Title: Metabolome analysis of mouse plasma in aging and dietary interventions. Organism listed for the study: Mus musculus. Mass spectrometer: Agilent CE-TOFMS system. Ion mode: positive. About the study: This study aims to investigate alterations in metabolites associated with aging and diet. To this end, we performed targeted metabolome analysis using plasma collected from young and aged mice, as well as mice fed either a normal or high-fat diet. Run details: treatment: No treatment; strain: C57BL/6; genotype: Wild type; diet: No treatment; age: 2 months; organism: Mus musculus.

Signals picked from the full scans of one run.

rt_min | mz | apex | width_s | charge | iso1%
21.70 | 129.033 | 6.2e3 | 4 | - | -
21.70 | 66.362 | 6.1e3 | 6 | - | -
21.70 | 66.493 | 5.5e3 | 3 | - | -
21.71 | 135.027 | 3.7e3 | 15 | - | -
21.71 | 67.332 | 2.5e3 | 7 | - | -
21.71 | 164.985 | 2.3e3 | 33 | - | -
21.75 | 69.000 | 4.8e3 | 7 | - | -
21.76 | 67.522 | 2.2e3 | 6 | - | -
21.77 | 267.229 | 2.3e3 | 15 | - | -
21.78 | 66.230 | 8.2e3 | 5 | - | -
21.79 | 425.213 | 6.7e3 | 36 | - | -
21.79 | 129.029 | 6.7e3 | 12 | - | -
21.80 | 165.015 | 2.6e3 | 33 | - | -
21.81 | 66.484 | 5.3e3 | 9 | - | -
21.83 | 66.540 | 4.9e3 | 6 | - | -
21.83 | 64.016 | 2.8e3 | 21 | - | -
21.85 | 129.033 | 7.3e3 | 7 | - | -
21.85 | 182.033 | 3.4e3 | 9 | - | -
21.86 | 116.996 | 4.5e3 | 3 | - | -
21.86 | 107.073 | 3.6e3 | 3 | - | -
21.87 | 68.022 | 4.2e3 | 15 | - | -
21.87 | 66.785 | 3.7e3 | 3 | - | -
21.88 | 66.672 | 4.4e3 | 11 | - | -
21.88 | 64.020 | 2.4e3 | 6 | - | -
21.89 | 67.261 | 2.8e3 | 13 | - | -
21.91 | 67.380 | 2.6e3 | 7 | - | -
21.94 | 107.073 | 3.9e3 | 5 | - | -
21.95 | 93.051 | 4.0e3 | 57 | - | -
21.98 | 66.029 | 8.8e3 | 9 | - | -
21.98 | 66.253 | 8.5e3 | 8 | - | -
21.98 | 197.229 | 2.5e3 | 167 | - | -
22.00 | 107.069 | 3.7e3 | 5 | - | -
22.00 | 64.016 | 3.1e3 | 10 | - | -
22.00 | 68.076 | 2.9e3 | 7 | - | -
22.00 | 297.245 | 2.5e3 | 14 | - | -
22.00 | 267.235 | 2.3e3 | 26 | - | -
22.01 | 66.005 | 9.0e3 | 10 | - | -
22.01 | 64.976 | 2.7e3 | 3 | - | -
22.03 | 69.000 | 4.9e3 | 9 | - | -
22.03 | 97.203 | 4.3e3 | 8 | - | -
22.03 | 83.149 | 2.8e3 | 31 | - | -
22.04 | 165.015 | 2.6e3 | 9 | - | -
22.05 | 116.996 | 5.1e3 | 5 | - | -
22.05 | 66.738 | 4.2e3 | 9 | - | -
22.08 | 425.220 | 6.5e3 | 7 | - | -
22.08 | 68.024 | 3.9e3 | 5 | - | -
22.08 | 67.475 | 2.5e3 | 6 | - | -
22.08 | 67.550 | 2.2e3 | 3 | - | -
22.09 | 153.036 | 6.6e3 | 6 | - | -
22.09 | 116.986 | 4.6e3 | 7 | - | -
22.13 | 129.033 | 7.6e3 | 51 | - | -
22.13 | 66.926 | 3.4e3 | 6 | - | -
22.14 | 129.029 | 7.4e3 | 18 | - | -
22.14 | 297.239 | 3.1e3 | 13 | - | -
22.14 | 51.106 | 2.5e3 | 35 | - | -
22.15 | 66.230 | 8.8e3 | 7 | - | -
22.15 | 457.346 | 2.7e3 | 14 | - | -
22.16 | 68.018 | 4.2e3 | 18 | - | -
22.17 | 267.228 | 2.5e3 | 17 | - | -
22.18 | 66.390 | 6.0e3 | 6 | - | -
22.19 | 107.069 | 3.7e3 | 5 | - | -
22.21 | 97.212 | 2.5e3 | 7 | - | -
22.24 | 66.029 | 9.0e3 | 3 | - | -
22.25 | 116.991 | 6.4e3 | 4 | - | -
22.25 | 162.991 | 5.2e3 | 16 | - | -
22.25 | 134.039 | 4.3e3 | 20 | - | -
22.25 | 135.028 | 4.2e3 | 56 | - | -
22.25 | 163.993 | 3.0e3 | 7 | - | -
22.25 | 67.295 | 2.6e3 | 5 | - | -
22.25 | 137.032 | 2.6e3 | 19 | - | -
22.25 | 101.009 | 2.6e3 | 44 | - | -
22.25 | 111.996 | 2.2e3 | 9 | - | -
22.26 | 68.023 | 4.4e3 | 7 | - | -
22.26 | 182.033 | 3.3e3 | 36 | - | -
22.26 | 84.961 | 3.2e3 | 57 | - | -
22.26 | 165.015 | 2.9e3 | 28 | - | -
22.26 | 67.247 | 2.8e3 | 11 | - | -
22.26 | 164.985 | 2.7e3 | 28 | - | -
22.26 | 111.991 | 2.2e3 | 17 | - | -
22.28 | 107.073 | 3.5e3 | 8 | - | -
22.30 | 425.220 | 6.6e3 | 10 | - | -
22.30 | 69.000 | 5.1e3 | 9 | - | -
22.33 | 66.399 | 6.1e3 | 9 | - | -
22.34 | 162.995 | 3.6e3 | 5 | - | -
22.35 | 66.836 | 3.8e3 | 7 | - | -
22.36 | 297.245 | 2.6e3 | 7 | - | -
22.37 | 147.041 | 4.9e3 | 891 | - | -
22.37 | 107.069 | 3.7e3 | 9 | - | -
22.38 | 66.230 | 9.0e3 | 7 | - | -
22.38 | 425.213 | 6.7e3 | 25 | - | -
22.38 | 66.517 | 5.2e3 | 17 | - | -
22.39 | 129.029 | 6.8e3 | 10 | - | -
22.40 | 66.776 | 3.8e3 | 6 | - | -
22.40 | 267.234 | 2.3e3 | 4 | - | -
22.44 | 64.016 | 3.3e3 | 5 | - | -
22.45 | 66.441 | 5.5e3 | 7 | - | -
22.45 | 93.053 | 3.3e3 | 6 | - | -
22.46 | 153.035 | 6.6e3 | 13 | - | -
22.47 | 67.465 | 2.3e3 | 7 | - | -
22.49 | 68.021 | 4.1e3 | 6 | - | -
